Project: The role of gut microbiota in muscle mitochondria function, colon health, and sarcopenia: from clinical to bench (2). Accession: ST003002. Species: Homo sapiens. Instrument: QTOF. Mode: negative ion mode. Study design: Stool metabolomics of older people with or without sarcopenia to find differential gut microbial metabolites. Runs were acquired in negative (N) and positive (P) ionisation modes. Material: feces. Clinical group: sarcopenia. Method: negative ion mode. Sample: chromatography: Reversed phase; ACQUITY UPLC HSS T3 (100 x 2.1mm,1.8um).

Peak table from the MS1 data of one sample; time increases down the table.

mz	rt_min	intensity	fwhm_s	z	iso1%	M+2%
59.015	4.27	6.8e2	17	-	-	-
262.024	4.27	5.4e2	2	-	-	-
165.041	4.28	1.8e3	3	-	-	-
289.905	4.28	1.3e3	3	-	-	-
291.903	4.28	7.7e2	3	-	-	-
149.009	4.28	6.0e2	2	-	-	-
638.237	4.28	3.4e2	3	-	-	-
310.129	4.29	6.6e2	3	-	-	-
313.949	4.29	4.9e2	2	-	-	-
468.129	4.30	1.5e3	3	-	-	-
145.087	4.30	2.7e2	4	-	-	-
385.168	4.31	1.3e3	4	1	21	-
645.206	4.31	4.7e2	4	-	-	-
589.174	4.31	4.4e2	3	-	-	-
692.055	4.31	4.2e2	3	-	-	-
459.159	4.31	4.2e2	5	-	-	-
616.193	4.31	4.0e2	3	-	-	-
694.054	4.31	4.0e2	2	-	-	-
243.123	4.31	3.4e2	9	-	-	-
141.017	4.31	7.0e2	73	-	-	-
193.816	4.31	5.2e2	126	-	-	-
320.059	4.31	5.0e2	3	-	-	-
186.114	4.31	4.6e2	2	-	-	-
534.213	4.31	4.4e2	3	-	-	-
219.978	4.32	1.5e3	131	-	-	-
539.160	4.32	3.0e2	3	-	-	-
164.066	4.33	9.8e2	3	-	-	-
293.102	4.33	6.4e2	3	-	-	-
120.075	4.33	5.7e2	3	-	-	-
356.099	4.33	5.1e2	2	-	-	-
199.097	4.34	3.0e2	4	-	-	-
173.013	4.34	2.6e2	4	-	-	-
230.082	4.35	4.8e2	2	-	-	-
113.989	4.35	3.5e2	20	-	-	-
209.949	4.36	1.3e3	29	-	-	-
319.129	4.36	4.7e2	4	-	-	-
197.903	4.36	3.4e2	3	-	-	-
592.195	4.36	1.8e3	3	1	28	-
246.075	4.36	1.0e3	5	-	-	-
323.113	4.36	9.9e2	3	-	-	-
307.166	4.36	9.8e2	3	-	-	-
529.200	4.36	9.7e2	3	-	-	-
680.247	4.36	5.9e2	3	-	-	-
127.871	4.36	3.7e2	6	-	-	-
565.175	4.36	3.7e2	3	-	-	-
303.134	4.37	6.4e2	4	-	-	-
415.179	4.37	5.2e2	3	-	-	-
210.113	4.37	5.2e2	2	-	-	-
198.907	4.37	3.6e2	16	-	-	-
170.884	4.37	3.6e2	11	-	-	-
475.233	4.38	1.4e3	3	1	29	-
335.160	4.38	1.1e3	3	-	-	-
259.144	4.38	7.8e2	2	-	-	-
447.204	4.38	2.9e2	3	-	-	-
519.185	4.39	4.4e2	2	-	-	-
255.124	4.39	3.8e2	2	-	-	-
136.077	4.39	3.7e2	2	-	-	-
345.154	4.40	3.5e2	3	-	-	-
150.002	4.40	1.8e3	3	-	-	-
280.986	4.40	1.1e3	3	-	-	-
248.979	4.40	1.1e3	4	-	-	-
441.828	4.40	7.2e2	3	-	-	-
439.831	4.40	6.4e2	3	-	-	-
277.969	4.40	4.6e2	3	-	-	-
343.212	4.41	1.2e3	6	-	-	-
125.097	4.41	1.1e3	3	-	-	-
323.975	4.41	9.2e2	4	-	-	-
311.961	4.41	6.5e2	2	-	-	-
151.077	4.41	6.4e2	2	-	-	-
232.984	4.41	5.0e2	4	-	-	-
313.958	4.41	4.3e2	2	-	-	-
240.051	4.41	3.7e2	2	-	-	-
280.130	4.41	3.6e2	2	-	-	-
407.171	4.41	3.3e2	2	-	-	-
273.170	4.42	4.4e2	3	-	-	-
227.129	4.42	4.4e2	31	-	-	-
119.037	4.42	2.8e2	4	-	-	-
617.252	4.43	1.3e3	5	1	44	-
607.312	4.43	5.5e2	6	-	-	-
608.190	4.44	3.2e2	3	-	-	-
201.024	4.44	3.1e2	3	-	-	-
305.150	4.45	9.5e2	3	-	-	-
490.121	4.45	9.4e2	4	-	-	-
373.153	4.45	6.0e2	4	-	-	-
552.116	4.45	3.8e2	4	-	-	-
258.819	4.45	3.3e2	12	-	-	-
639.249	4.45	1.2e3	3	1	29	33
231.052	4.45	3.9e2	8	-	-	-
658.278	4.45	3.7e2	2	-	-	-
256.822	4.45	3.7e2	34	-	-	-
487.236	4.46	8.5e2	4	-	-	-
465.179	4.46	6.5e2	3	-	-	-
701.240	4.46	6.0e2	3	-	-	-
283.967	4.46	5.9e2	17	-	-	-
528.053	4.46	3.5e2	2	-	-	-
173.013	4.46	2.8e2	4	-	-	-
312.145	4.47	1.1e3	6	-	-	-
482.094	4.47	6.3e2	7	-	-	-
185.118	4.47	3.2e2	6	-	-	-
308.092	4.48	1.2e3	4	-	-	-
201.802	4.48	1.0e3	84	-	-	-
203.129	4.48	6.4e2	2	-	-	-
570.072	4.48	4.9e2	10	-	-	-
334.107	4.48	4.4e2	2	-	-	-
514.892	4.48	2.6e2	6	-	-	-
229.108	4.49	9.7e2	3	-	-	-
220.115	4.49	7.3e2	3	-	-	-
477.248	4.49	4.1e2	2	-	-	-
645.209	4.49	3.6e2	3	-	-	-
349.176	4.49	3.5e2	4	-	-	-
459.158	4.50	1.4e3	4	-	-	-
602.062	4.50	1.1e3	3	-	-	-
241.144	4.50	7.3e2	4	-	-	-
280.123	4.50	5.6e2	3	-	-	-
273.170	4.50	4.7e2	2	-	-	-
567.089	4.50	4.1e2	2	-	-	-
233.139	4.50	2.9e2	17	-	-	-
495.135	4.50	2.8e2	2	-	-	-
1036.994	4.50	2.5e2	6	-	-	-
144.045	4.50	1.8e3	3	-	-	-
539.160	4.50	9.0e2	4	-	-	-
526.077	4.50	8.5e2	4	-	-	-
522.154	4.50	7.3e2	4	-	-	-
262.070	4.50	4.8e2	6	-	-	-
605.037	4.50	4.3e2	2	-	-	-
541.158	4.51	4.8e2	2	-	-	-
601.151	4.51	4.8e2	3	-	-	-
983.990	4.51	3.1e2	50	-	-	-
203.886	4.52	3.4e2	4	-	-	-
379.139	4.53	1.1e3	3	-	-	-
357.155	4.53	3.4e2	2	-	-	-
422.123	4.54	1.1e3	4	-	-	-
396.108	4.54	5.5e2	4	-	-	-
489.138	4.54	3.3e2	2	-	-	-
622.242	4.55	1.5e3	3	1	29	-
559.246	4.55	7.0e2	3	-	-	-
203.832	4.55	6.0e2	37	-	-	-
480.032	4.55	3.8e2	3	-	-	-
485.119	4.55	3.4e2	6	-	-	-
955.968	4.55	3.4e2	53	-	-	-
350.103	4.55	4.1e2	5	-	-	-
197.903	4.55	3.9e2	11	-	-	-
285.964	4.55	3.9e2	24	-	-	-
243.124	4.55	3.6e2	10	-	-	-
168.887	4.55	3.2e2	3	-	-	-
127.871	4.56	4.2e2	6	-	-	-
115.077	4.56	3.4e2	3	-	-	-
253.827	4.56	2.8e2	3	-	-	-
454.150	4.57	1.7e3	3	1	28	-
259.816	4.57	1.5e3	36	-	-	-
345.134	4.57	5.1e2	3	-	-	-
347.161	4.57	3.9e2	2	-	-	-
222.831	4.58	5.6e2	23	-	-	-
514.893	4.58	2.8e2	6	-	-	-
694.226	4.59	3.8e2	2	-	-	-
271.964	4.59	3.5e2	4	-	-	-
217.048	4.60	1.3e3	5	-	-	-
631.231	4.60	9.6e2	3	-	-	-
254.993	4.60	8.5e2	4	-	-	-
277.920	4.60	8.3e2	4	-	-	-
349.176	4.60	5.5e2	3	-	-	-
279.917	4.60	5.4e2	4	-	-	-
395.961	4.60	4.6e2	3	-	-	-
217.850	4.60	3.8e2	35	-	-	-
357.894	4.60	3.7e2	3	-	-	-
369.064	4.60	1.4e3	3	-	-	-
296.008	4.60	1.3e3	4	-	-	-
445.096	4.60	1.2e3	2	-	-	-
193.004	4.60	1.2e3	4	-	-	-
293.034	4.60	1.1e3	5	-	-	-
372.039	4.60	9.8e2	3	-	-	-
201.834	4.60	9.2e2	35	-	-	-
299.881	4.60	7.3e2	3	-	-	-
305.150	4.60	5.6e2	3	-	-	-
377.995	4.60	4.8e2	2	-	-	-
345.020	4.60	4.5e2	3	-	-	-
256.821	4.60	3.8e2	4	-	-	-
353.088	4.60	3.7e2	2	-	-	-
298.982	4.60	3.7e2	3	-	-	-
319.930	4.60	3.2e2	3	-	-	-
257.165	4.61	8.7e2	3	-	-	-
353.127	4.61	7.4e2	3	-	-	-
355.897	4.61	6.0e2	4	-	-	-
355.140	4.61	5.0e2	3	-	-	-
382.159	4.61	3.9e2	3	-	-	-
415.118	4.61	3.7e2	2	-	-	-
591.059	4.62	6.9e2	7	-	-	-
365.195	4.62	5.4e2	2	-	-	-
455.217	4.62	4.4e2	2	-	-	-
268.989	4.62	3.3e2	5	-	-	-
981.239	4.63	1.6e3	2	1	46	-
652.955	4.63	1.2e3	3	-	-	-
493.119	4.63	1.1e3	3	-	-	-
614.981	4.63	8.4e2	3	-	-	-
575.092	4.63	8.3e2	3	-	-	-
610.065	4.63	7.2e2	3	-	-	-
579.004	4.63	4.4e2	7	-	-	-
567.139	4.63	2.3e2	3	-	-	-
650.957	4.64	1.1e3	3	1	33	-
616.978	4.64	7.3e2	3	-	-	-
